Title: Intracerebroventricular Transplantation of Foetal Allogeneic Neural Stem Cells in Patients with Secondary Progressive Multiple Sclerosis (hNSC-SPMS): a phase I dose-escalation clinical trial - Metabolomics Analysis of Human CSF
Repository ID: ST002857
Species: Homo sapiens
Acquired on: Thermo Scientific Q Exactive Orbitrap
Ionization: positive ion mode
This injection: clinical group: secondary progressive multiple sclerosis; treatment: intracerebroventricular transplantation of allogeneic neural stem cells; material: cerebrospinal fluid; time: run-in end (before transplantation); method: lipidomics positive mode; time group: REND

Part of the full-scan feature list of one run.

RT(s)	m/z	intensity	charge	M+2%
166	366.3733	1.2e5	1	-
166	803.2066	6.4e4	1	53
166	473.2649	5.6e4	-	-
166	745.1531	5.5e4	1	67
166	767.1353	3.4e4	1	-
166	598.2004	3.0e4	-	-
166	459.2855	2.5e4	-	-
166	206.1752	2.1e4	-	-
166	452.3948	1.7e4	-	-
166	186.1125	1.5e4	-	-
167	519.3438	2.4e4	-	-
167	583.2075	2.4e4	-	-
167	157.0973	2.1e4	-	-
167	186.1489	1.9e4	-	-
169	716.2290	2.2e5	1	42
169	891.2773	2.0e5	1	72
169	850.2508	1.6e5	1	57
169	757.2554	1.3e5	1	44
169	155.1179	2.0e4	-	-
169	218.1752	1.7e4	-	-
169	148.1333	1.7e4	-	-
170	505.4002	5.9e4	-	-
170	953.2234	5.6e4	1	87
170	912.1966	5.5e4	1	74
170	340.3577	3.4e4	-	-
170	184.1334	1.5e4	-	-
171	447.3470	1.9e5	1	-
171	469.3291	2.7e4	-	-
173	316.0926	1.5e4	-	-
174	685.1857	4.5e4	-	-
175	750.5586	7.5e4	-	-
175	597.1351	3.7e4	-	-
175	707.1693	3.5e4	-	-
175	247.1666	2.5e4	-	-
175	480.3232	1.5e4	-	-
177	721.5068	2.1e5	1	15
177	223.1212	4.1e4	-	-
178	244.1032	5.3e4	-	-
178	758.5696	4.9e4	-	-
178	782.5701	3.6e4	-	-
178	512.5040	3.2e4	-	-
178	305.1101	2.2e4	-	-
178	302.0583	1.8e4	-	-
179	260.0808	4.3e4	-	-
179	394.3464	4.0e4	-	-
179	852.2291	3.4e4	-	-
179	551.6326	2.6e4	-	-
179	162.0666	2.1e4	-	-
179	202.0562	1.9e4	-	-
180	325.0233	3.0e4	-	-
180	167.0486	2.9e4	-	-
180	200.0232	2.5e4	-	-
182	185.0858	4.7e4	-	-
182	195.0542	3.1e4	-	-
182	304.0790	2.9e4	-	-
182	284.0468	2.9e4	-	-
182	166.0515	2.6e4	-	-
182	183.0117	2.6e4	-	-
182	186.0857	2.1e4	-	-
182	208.1334	1.7e4	-	-
183	760.5848	7.7e4	-	-
183	367.0703	6.4e4	1	32
183	305.0750	2.8e4	-	-
183	258.9977	2.8e4	-	-
183	228.0829	2.7e4	-	-
183	141.9835	2.1e4	-	-
183	226.1092	1.8e4	-	-
184	221.1235	2.5e5	-	-
184	361.1022	1.5e5	1	-
184	219.0302	1.1e5	-	-
184	326.0937	1.0e5	1	29
184	241.0361	6.5e4	-	-
184	303.1140	4.0e4	-	-
184	219.0542	3.3e4	-	-
184	206.0276	2.9e4	-	-
184	219.1443	2.8e4	-	-
184	242.1237	1.9e4	-	-
184	183.0480	1.7e4	-	-
184	172.0969	1.6e4	-	-
184	187.0829	1.5e4	-	-
186	199.9992	1.6e5	-	-
186	319.0555	7.5e4	-	-
186	222.0051	2.6e4	-	-
186	198.9892	2.6e4	-	-
186	187.0565	2.5e4	-	-
186	319.0918	2.4e4	-	-
186	161.0408	2.3e4	-	-
186	282.0137	2.3e4	-	-
186	317.0222	2.2e4	-	-
186	300.0243	2.2e4	-	-
186	261.1307	2.2e4	-	-
186	175.9855	1.7e4	-	-
186	183.1130	1.6e4	-	-
187	303.0778	9.7e4	-	-
187	342.0714	8.0e4	-	-
187	142.0350	6.2e4	-	-
187	179.0766	5.9e4	-	-
187	201.0973	5.1e4	-	-
187	199.0756	3.4e4	-	-
187	522.5975	3.0e4	-	-
187	158.9725	2.9e4	-	-
187	180.9785	2.6e4	-	-
187	285.2426	2.1e4	-	-
187	197.1286	1.9e4	-	-
187	321.0537	1.6e4	-	-
188	199.0013	1.1e5	-	-
188	158.0127	9.1e4	-	-
188	301.0449	6.6e4	1	-
188	247.1140	5.5e4	-	-
188	184.0569	4.6e4	-	-
188	322.9901	4.3e4	-	-
188	241.1228	3.5e4	-	-
188	203.0768	3.3e4	-	-
188	303.0526	2.7e4	-	-
188	244.0607	2.7e4	-	-
188	163.0636	2.6e4	-	-
188	240.9865	2.5e4	-	-
188	377.0797	2.4e4	-	-
188	610.1845	2.1e4	-	-
188	277.0083	2.0e4	-	-
188	237.0647	2.0e4	-	-
188	490.3162	1.6e4	-	-
190	177.0436	1.7e5	-	-
190	177.0800	5.8e4	-	-
190	261.1551	4.4e4	-	-
190	140.9858	4.0e4	-	-
190	279.1119	3.0e4	-	-
190	244.1146	2.9e4	-	-
190	200.0344	2.7e4	-	-
190	266.1450	2.6e4	-	-
190	205.0672	2.5e4	-	-
190	363.0988	2.0e4	-	-
190	179.0478	2.0e4	-	-
191	721.5068	2.8e5	1	13
191	203.0880	1.7e5	-	-
191	750.5584	1.0e5	1	-
191	218.1066	9.0e4	-	-
191	263.1343	8.1e4	-	-
191	680.4806	6.6e4	1	-
191	764.5743	4.9e4	1	-
191	200.9967	4.5e4	-	-
191	216.0909	4.2e4	-	-
191	568.5666	2.8e4	-	-
191	222.0925	2.4e4	-	-
191	348.0988	2.2e4	-	-
192	237.1011	6.1e4	-	-
192	218.0324	5.1e4	-	-
192	176.9832	4.1e4	-	-
192	227.0563	2.1e4	-	-
193	512.5041	7.5e4	-	-
193	175.0643	7.2e4	-	-
193	345.0996	7.0e4	1	28
193	260.1535	5.7e4	-	-
193	158.0490	5.1e4	-	-
193	285.0665	2.9e4	-	-
193	221.1599	2.8e4	-	-
193	361.0776	2.1e4	-	-
193	198.0802	1.9e4	-	-
195	550.6288	1.2e5	1	-
195	237.1375	6.1e4	-	-
195	202.1290	3.0e4	-	-
195	203.0340	2.5e4	-	-
195	559.4941	1.8e4	-	-
196	279.1481	1.6e5	1	-
196	551.5036	4.2e4	-	-
196	200.0959	3.7e4	-	-
196	199.0392	3.5e4	-	-
196	279.1844	3.1e4	-	-
196	222.1241	3.0e4	-	-
196	221.0447	2.0e4	-	-
197	235.1219	6.4e4	-	-
197	181.0146	2.1e4	-	-
197	224.0979	2.0e4	-	-
197	220.0700	1.8e4	-	-
199	540.5355	8.8e4	-	-
199	139.9880	4.7e4	-	-
199	168.1133	1.6e4	-	-
200	204.1164	5.2e4	-	-
200	321.0801	2.9e4	-	-
200	206.0624	1.5e4	-	-
200	210.1066	1.5e4	-	-
201	579.5350	7.5e4	-	-
201	614.5720	5.1e4	-	-
201	160.0456	3.8e4	-	-
201	219.1270	3.0e4	-	-
201	457.1537	2.0e4	-	-
201	154.0976	1.9e4	-	-
201	170.1652	1.7e4	-	-
203	475.1644	3.7e4	-	-
203	239.1260	3.4e4	-	-
203	601.4870	3.2e4	-	-
203	266.1198	2.0e4	-	-
203	197.1286	1.9e4	-	-
203	496.3404	1.7e4	-	-
204	263.1453	1.0e5	-	-
204	183.0617	6.1e4	-	-
204	568.5665	4.6e4	-	-
204	656.5827	3.8e4	-	-
204	263.0917	3.6e4	-	-
204	203.0627	3.5e4	-	-
